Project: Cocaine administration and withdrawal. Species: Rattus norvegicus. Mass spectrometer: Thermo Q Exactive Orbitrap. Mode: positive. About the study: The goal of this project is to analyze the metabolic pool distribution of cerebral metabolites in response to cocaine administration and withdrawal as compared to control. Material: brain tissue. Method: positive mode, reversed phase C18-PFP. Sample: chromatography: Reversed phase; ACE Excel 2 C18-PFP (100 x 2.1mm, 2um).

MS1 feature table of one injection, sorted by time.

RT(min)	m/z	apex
3.40	819.2	3.4e4
3.40	321.2	3.2e4
3.40	263.9	1.0e5
3.40	221.0	8.4e4
3.40	898.2	5.4e4
3.40	372.2	4.7e4
3.40	988.6	4.0e4
3.40	941.7	3.6e4
3.41	938.9	6.0e4
3.41	983.5	5.4e4
3.41	277.2	5.3e4
3.41	847.7	4.2e4
3.41	867.3	3.8e4
3.41	473.8	3.6e4
3.41	644.2	3.5e4
3.41	954.4	3.4e4
3.42	933.2	3.8e4
3.42	908.7	3.3e4
3.42	951.7	4.3e4
3.42	918.3	4.3e4
3.42	944.8	4.0e4
3.42	901.7	3.3e4
3.43	696.7	9.0e4
3.43	931.6	6.0e4
3.43	258.1	5.7e4
3.43	208.2	5.5e4
3.43	701.6	4.4e4
3.43	923.7	4.3e4
3.43	888.9	3.9e4
3.43	903.7	3.8e4
3.44	725.5	9.7e4
3.44	876.8	7.3e4
3.44	912.0	7.3e4
3.44	709.0	7.0e4
3.44	872.9	5.5e4
3.44	887.1	5.3e4
3.44	935.4	4.6e4
3.44	937.8	4.5e4
3.44	622.1	4.3e4
3.44	581.2	4.2e4
3.44	698.8	4.0e4
3.44	911.5	7.4e4
3.44	873.4	6.3e4
3.44	953.8	4.6e4
3.44	700.5	4.4e4
3.44	862.0	3.5e4
3.44	705.7	3.3e4
3.45	130.2	1.3e5
3.45	326.7	5.6e4
3.45	727.1	4.1e4
3.45	843.5	3.7e4
3.46	166.2	1.3e5
3.46	598.9	9.2e4
3.46	731.5	9.1e4
3.46	729.8	7.1e4
3.46	928.7	5.0e4
3.46	744.7	4.4e4
3.46	311.0	4.2e4
3.46	778.8	4.1e4
3.46	716.2	4.1e4
3.46	877.7	3.5e4
3.46	978.1	3.2e4
3.46	895.9	1.3e5
3.46	603.8	8.4e4
3.46	647.0	8.4e4
3.46	376.5	8.1e4
3.46	607.9	6.3e4
3.46	447.0	6.2e4
3.46	743.3	5.9e4
3.46	415.4	5.3e4
3.46	691.9	5.1e4
3.46	424.2	5.0e4
3.46	683.6	4.6e4
3.46	298.1	4.6e4
3.46	416.3	4.5e4
3.46	954.8	4.0e4
3.46	314.2	3.9e4
3.46	426.2	3.9e4
3.46	437.8	3.5e4
3.46	878.2	3.3e4
3.46	935.8	3.2e4
3.46	803.7	3.2e4
3.47	134.2	1.4e5
3.47	597.9	1.4e5
3.47	136.2	1.3e5
3.47	658.0	1.2e5
3.47	579.0	1.1e5
3.47	602.9	1.0e5
3.47	606.9	9.9e4
3.47	604.8	9.5e4
3.47	271.1	9.1e4
3.47	726.3	8.3e4
3.47	152.2	8.0e4
3.47	362.6	8.0e4
3.47	448.0	7.4e4
3.47	691.3	7.3e4
3.47	330.9	7.3e4
3.47	241.1	7.2e4
3.47	315.0	6.9e4
3.47	425.3	6.5e4
3.47	748.7	6.2e4
3.47	704.4	5.7e4
3.47	296.0	5.6e4
3.47	689.3	5.5e4
3.47	313.1	5.5e4
3.47	811.9	5.1e4
3.47	755.9	5.1e4
3.47	787.1	5.0e4
3.47	838.5	5.0e4
3.47	760.7	4.5e4
3.47	758.9	4.2e4
3.47	774.9	4.1e4
3.47	256.2	4.0e4
3.47	601.0	3.9e4
3.47	773.0	3.5e4
3.47	840.7	3.3e4
3.47	820.9	3.2e4
3.47	333.0	3.2e4
3.47	905.9	3.2e4
3.48	359.8	1.4e5
3.48	179.4	1.4e5
3.48	377.0	1.3e5
3.48	448.8	1.2e5
3.48	446.0	1.0e5
3.48	312.0	9.7e4
3.48	202.2	9.2e4
3.48	784.7	9.0e4
3.48	882.1	9.0e4
3.48	382.0	8.3e4
3.48	255.2	7.4e4
3.48	269.4	7.4e4
3.48	764.2	6.8e4
3.48	783.4	5.4e4
3.48	739.7	4.9e4
3.48	752.6	4.8e4
3.48	435.4	4.7e4
3.48	829.6	4.4e4
3.48	436.9	4.3e4
3.48	782.7	4.1e4
3.48	776.2	4.0e4
3.48	735.5	3.9e4
3.48	796.9	3.7e4
3.48	329.8	3.6e4
3.48	444.9	3.6e4
3.48	715.0	3.6e4
3.48	469.1	3.5e4
3.48	657.0	3.5e4
3.48	929.6	3.3e4
3.48	884.4	1.4e5
3.48	883.1	9.5e4
3.48	250.1	8.1e4
3.48	632.5	7.1e4
3.48	602.2	6.4e4
3.48	423.2	6.2e4
3.48	756.6	6.1e4
3.48	858.5	5.8e4
3.48	215.2	5.4e4
3.48	873.1	5.2e4
3.48	249.3	5.1e4
3.48	918.4	4.6e4
3.48	427.3	4.3e4
3.48	862.3	4.1e4
3.48	986.5	3.5e4
3.48	754.7	3.5e4
3.48	959.3	3.4e4
3.48	417.3	3.3e4
3.48	749.1	3.2e4
3.49	785.2	1.3e5
3.49	738.4	1.1e5
3.49	882.4	8.4e4
3.49	985.9	7.1e4
3.49	445.2	6.0e4
3.49	289.2	5.4e4
3.49	607.4	4.8e4
3.49	784.0	4.0e4
3.49	99.2	3.5e4
3.50	921.0	1.0e5
3.50	589.2	1.0e5
3.50	690.3	4.4e4
3.50	669.4	3.7e4
3.50	864.3	3.1e4
3.51	260.1	1.1e5
3.51	782.4	6.4e4
3.51	214.0	5.8e4
3.51	117.2	4.5e4
3.51	881.3	3.5e4
3.51	350.2	3.3e4
3.51	588.4	8.5e4
3.51	921.8	3.6e4
3.51	826.0	3.6e4
3.52	851.8	5.8e4
3.52	859.8	3.2e4
3.52	696.3	9.1e4
3.52	218.0	9.0e4
3.52	340.4	3.9e4
3.52	188.1	3.5e4
3.53	358.0	8.7e4
3.53	631.5	8.1e4
3.53	686.0	7.5e4
3.53	359.5	4.9e4
3.54	630.9	7.4e4
3.54	962.7	4.0e4
3.54	985.4	3.9e4
3.54	951.0	3.2e4
3.54	390.3	1.0e5
3.54	902.5	4.9e4
3.54	416.3	4.7e4
3.54	399.4	4.4e4
3.54	776.1	4.0e4
3.54	904.6	3.4e4
3.55	824.6	7.1e4
3.55	971.2	5.0e4
3.55	261.2	4.6e4
3.55	208.1	4.4e4
3.56	810.9	7.6e4
3.56	621.1	4.0e4
3.56	207.0	3.5e4
3.56	796.5	3.4e4
3.57	714.0	5.6e4
3.57	95.4	4.7e4
3.57	378.1	4.2e4
3.57	919.6	3.6e4
3.57	768.6	3.4e4
3.57	204.2	1.1e5
3.57	854.0	5.3e4
3.57	770.0	4.7e4
3.57	900.7	4.5e4
3.57	957.0	4.1e4
3.57	801.2	3.7e4
3.57	805.0	3.6e4
3.57	835.4	3.6e4
3.57	766.2	3.3e4
3.58	306.2	8.7e4
3.58	343.2	7.5e4
3.58	304.2	7.4e4
3.58	372.2	5.7e4
3.58	344.2	3.9e4
3.58	224.1	3.6e4
3.58	780.1	3.4e4
3.59	812.5	5.8e4
3.59	970.1	5.5e4
3.59	945.7	3.9e4
3.59	822.8	3.4e4
3.59	370.8	9.3e4
3.59	740.3	9.1e4
3.59	892.3	7.3e4
3.59	898.9	4.6e4
3.59	329.4	3.7e4
3.59	880.1	3.4e4
3.60	162.1	5.6e4
3.60	899.3	4.9e4
3.60	438.3	4.6e4
3.60	966.7	4.4e4
3.60	381.7	4.3e4
3.60	362.3	4.3e4
3.60	893.6	4.2e4
3.60	892.9	4.0e4
3.60	869.2	3.5e4
3.60	889.6	3.3e4
3.60	853.7	1.5e5
3.60	828.8	1.5e5
3.60	853.0	1.5e5
3.60	688.6	9.7e4
3.60	929.6	7.0e4
3.60	847.8	4.8e4
3.60	908.3	4.6e4
3.60	438.8	4.4e4
3.60	736.9	3.4e4
3.60	927.2	3.3e4
3.60	860.5	3.2e4
3.61	905.5	1.5e5
3.61	920.4	1.1e5
3.61	745.5	9.5e4
3.61	897.1	9.4e4
3.61	824.0	8.5e4
3.61	916.6	7.5e4
3.61	928.2	5.9e4
3.61	377.3	5.2e4
3.61	868.7	3.8e4
3.61	144.3	3.3e4
3.62	920.9	1.1e5
3.62	813.1	7.8e4
3.62	861.3	4.9e4
3.62	875.4	3.9e4
3.62	718.1	3.6e4
3.62	951.7	3.6e4
3.63	891.9	1.1e5
3.63	972.9	4.1e4
3.63	273.2	3.5e4
3.63	843.9	5.1e4
3.64	394.2	5.0e4
3.64	235.2	3.8e4
3.65	797.3	4.9e4
3.65	790.5	4.0e4
3.65	932.1	3.6e4
3.65	352.3	1.1e5
3.65	392.7	7.1e4
3.65	460.4	6.0e4
3.65	384.4	4.2e4
3.65	141.2	3.9e4
3.65	345.2	3.3e4
3.66	835.4	6.9e4
3.66	730.5	6.4e4
3.66	938.5	6.2e4
3.66	784.4	6.0e4
3.66	959.7	3.3e4
3.66	736.1	3.3e4
3.66	953.2	3.2e4
3.66	857.9	3.2e4
3.67	834.9	1.1e5
3.67	209.1	3.8e4
3.67	704.1	3.8e4
3.67	798.1	3.7e4
3.67	834.5	5.8e4
3.67	540.4	5.2e4
3.67	952.7	4.0e4
3.68	121.2	4.6e4
3.69	280.3	1.5e5
3.69	220.1	7.5e4
3.69	416.5	6.0e4
3.69	727.1	4.3e4
3.69	190.1	3.1e4
3.70	168.0	1.2e5
3.70	429.9	1.2e5
3.70	395.8	1.0e5
3.70	312.8	6.0e4
3.70	363.3	5.5e4
3.70	909.2	4.0e4
3.70	289.9	3.7e4
3.70	392.2	3.4e4
3.70	467.2	3.3e4
3.70	321.8	3.2e4
3.70	721.7	3.2e4
3.71	172.1	1.5e5
3.71	183.0	1.1e5
3.71	415.9	1.0e5
3.71	394.6	8.0e4
3.71	359.2	7.4e4
3.71	430.9	7.2e4
3.71	301.0	7.1e4
3.71	407.1	6.9e4
3.71	321.0	5.4e4
3.71	89.3	5.4e4
3.71	475.8	5.2e4
3.71	400.1	4.9e4
3.71	417.0	4.7e4
3.71	482.3	4.6e4
3.71	408.1	4.4e4
3.71	409.1	4.2e4
3.71	373.1	4.0e4
3.71	788.0	3.9e4
3.71	410.1	3.2e4
3.71	326.6	3.2e4
3.71	414.6	9.7e4
3.71	406.2	6.0e4
3.71	399.2	5.1e4
3.71	415.4	5.0e4
3.71	312.0	5.0e4
3.71	341.2	4.3e4
3.71	362.3	4.3e4
3.71	833.5	3.5e4
3.71	395.3	3.5e4
3.72	161.1	7.2e4
3.72	345.2	5.7e4
3.72	805.8	3.4e4
3.73	378.0	1.4e5
3.73	377.1	1.3e5
3.73	361.2	9.3e4
3.73	376.1	7.8e4
3.73	360.2	7.6e4
3.73	562.5	6.5e4
3.73	276.2	4.1e4
3.74	917.1	1.1e5
3.74	989.1	3.2e4
3.75	916.3	9.5e4
3.75	375.1	4.3e4
3.75	438.4	6.7e4
3.75	103.2	6.3e4
3.75	661.0	3.7e4
3.76	874.4	6.7e4
3.76	584.5	6.4e4
3.76	873.6	3.9e4
3.76	504.3	3.2e4
3.77	436.9	1.1e5
3.77	881.7	6.0e4
3.77	710.6	5.1e4
3.77	194.2	4.9e4
3.77	903.6	4.6e4
3.77	428.3	4.6e4
3.77	852.3	1.2e5
3.77	446.0	9.3e4
3.77	313.2	4.6e4
3.78	852.7	1.1e5
3.78	888.0	5.9e4
3.78	749.4	4.9e4
3.78	275.3	4.0e4
3.78	331.4	3.6e4
3.78	889.4	3.2e4
3.79	897.2	7.4e4
3.79	912.4	4.0e4
